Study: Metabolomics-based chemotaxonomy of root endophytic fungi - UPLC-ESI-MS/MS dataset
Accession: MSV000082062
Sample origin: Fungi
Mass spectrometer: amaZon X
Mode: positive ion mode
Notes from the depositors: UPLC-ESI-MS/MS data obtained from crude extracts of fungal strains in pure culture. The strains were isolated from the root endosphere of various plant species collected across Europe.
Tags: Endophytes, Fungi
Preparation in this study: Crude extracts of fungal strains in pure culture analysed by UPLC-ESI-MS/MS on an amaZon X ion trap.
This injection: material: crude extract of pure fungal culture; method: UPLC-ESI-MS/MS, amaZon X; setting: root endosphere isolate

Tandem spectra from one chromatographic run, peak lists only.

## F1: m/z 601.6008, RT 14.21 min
peak_mz <- c(214.0841, 328.9284, 348.9336, 378.0224, 382.9596, 391.0217, 419.0962, 423.0847, 464.2716, 475.1386, 476.1062, 503.1783, 513.1156, 519.0820, 532.5533, 541.2338, 557.3153, 582.1506, 582.3713, 583.2445, 584.5203, 599.4653)
relInt <- c(224, 269, 347, 296, 259, 218, 582, 269, 352, 1000, 342, 231, 236, 222, 237, 326, 250, 448, 313, 395, 259, 765)

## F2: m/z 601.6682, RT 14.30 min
peak_mz <- c(182.9280, 260.9393, 292.1155, 336.9593, 348.9902, 361.0216, 372.0220, 415.1122, 419.1349, 420.0382, 429.0531, 475.0966, 517.1057, 536.1152, 545.3534, 556.3030, 557.2711, 563.6471, 581.3969, 581.6444, 583.4906, 585.6488)
relInt <- c(687, 521, 433, 420, 531, 442, 423, 840, 393, 426, 800, 865, 462, 605, 447, 450, 406, 673, 652, 479, 1000, 398)

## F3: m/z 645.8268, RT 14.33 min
peak_mz <- c(343.1179, 361.0529, 381.0535, 391.0017, 441.0846, 441.9905, 447.0967, 465.1776, 470.2722, 473.1200, 475.2830, 489.1161, 513.1943, 545.0201, 560.2300, 562.2404, 563.0934, 566.2739, 598.1486, 599.4519, 615.1152, 643.3544)
relInt <- c(542, 415, 453, 829, 1000, 434, 557, 380, 407, 475, 542, 382, 683, 704, 522, 398, 666, 781, 587, 431, 380, 724)

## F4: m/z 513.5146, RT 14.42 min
peak_mz <- c(226.1462, 228.8997, 283.1206, 285.0526, 327.0076, 327.9902, 331.0838, 336.9907, 355.2727, 363.0846, 371.0219, 397.1781, 398.1192, 422.4280, 425.0053, 432.0530, 432.9289, 443.1000, 444.2404, 469.0842, 494.2407, 495.8348)
relInt <- c(174, 284, 811, 147, 1000, 122, 195, 152, 139, 293, 271, 233, 373, 462, 372, 323, 173, 555, 314, 238, 422, 333)

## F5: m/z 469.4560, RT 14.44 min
peak_mz <- c(196.8340, 229.8652, 247.0203, 254.1159, 264.8656, 270.1543, 282.9280, 314.1462, 327.0217, 342.3032, 357.0531, 388.8370, 390.7728, 391.2121, 400.1469, 402.2405, 421.9979, 422.9601, 439.7388, 449.0524, 450.4280, 451.9600)
relInt <- c(295, 369, 188, 697, 753, 125, 681, 241, 262, 283, 863, 1000, 262, 262, 534, 460, 856, 958, 127, 255, 513, 902)

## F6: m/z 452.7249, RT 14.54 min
peak_mz <- c(172.1053, 184.1000, 310.1973, 311.1895, 312.2009, 313.1405)
relInt <- c(47, 94, 153, 42, 1000, 144)

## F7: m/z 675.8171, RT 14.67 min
peak_mz <- c(304.9906, 388.9703, 389.9824, 418.9796, 470.9904, 541.2744, 542.3140, 543.2404, 549.2789, 562.9294, 564.0856, 592.2920, 607.9906, 638.0846, 645.2565, 645.5359, 647.4241, 657.1174, 657.3984, 658.3633, 659.3968, 673.3661)
relInt <- c(52, 886, 162, 694, 57, 1000, 241, 71, 73, 97, 56, 102, 161, 55, 52, 161, 107, 60, 115, 60, 132, 79)

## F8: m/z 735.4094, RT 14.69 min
peak_mz <- c(385.0974, 399.0705, 463.1782, 477.1206, 501.2007, 502.2449, 503.0991, 519.1666, 520.2152, 521.0237, 523.1157, 551.2683, 552.2067, 615.4290, 653.3635, 653.7905, 654.0231, 654.3116, 655.2121, 715.1166, 732.6070, 733.4728)
relInt <- c(399, 95, 184, 108, 487, 322, 147, 765, 257, 126, 206, 110, 196, 111, 762, 189, 211, 1000, 111, 134, 290, 94)

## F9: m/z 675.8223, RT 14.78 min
peak_mz <- c(389.0337, 391.0616, 407.4604, 419.9649, 459.0851, 503.2206, 539.6008, 541.2505, 543.2759, 547.2433, 549.3347, 563.0048, 589.6802, 592.2121, 593.2684, 595.1902, 637.3657, 657.3741, 657.9931, 667.7407, 673.4014, 673.5449)
relInt <- c(165, 255, 97, 171, 207, 104, 121, 180, 187, 95, 134, 123, 145, 110, 172, 134, 105, 137, 95, 180, 1000, 425)

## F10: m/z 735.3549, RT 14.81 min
peak_mz <- c(245.7431, 338.7405, 435.1920, 483.1785, 501.0293, 501.2231, 502.2007, 503.0566, 519.1581, 533.3299, 652.8990, 653.3621, 653.9709, 654.3954, 655.0831, 655.4213, 675.3517, 687.0219, 691.4904, 709.9597, 716.0660, 733.6187)
relInt <- c(124, 68, 144, 69, 61, 64, 77, 66, 70, 64, 97, 1000, 336, 875, 100, 114, 104, 86, 54, 101, 63, 76)

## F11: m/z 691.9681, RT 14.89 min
peak_mz <- c(311.1465, 338.8655, 419.0540, 447.2091, 447.9279, 451.2097, 491.2713, 495.0233, 496.3345, 517.3959, 537.0842, 563.3027, 590.2101, 597.3030, 604.1553, 607.3007, 608.0675, 609.3654, 622.3968, 673.2087, 674.3655, 689.4622)
relInt <- c(179, 313, 310, 265, 196, 207, 155, 146, 264, 395, 142, 360, 286, 133, 138, 100, 300, 127, 367, 200, 112, 1000)

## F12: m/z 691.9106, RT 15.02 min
peak_mz <- c(265.0214, 363.0846, 373.0842, 392.1779, 404.9598, 463.2094, 469.9588, 471.4286, 498.2716, 517.3419, 518.2405, 545.4908, 559.2054, 573.2620, 635.4596, 645.3969, 647.3969, 673.3651, 675.6038, 677.8970, 689.3597, 689.6050)
relInt <- c(178, 184, 559, 280, 164, 242, 177, 291, 208, 1000, 590, 233, 194, 285, 310, 240, 333, 187, 248, 198, 497, 352)
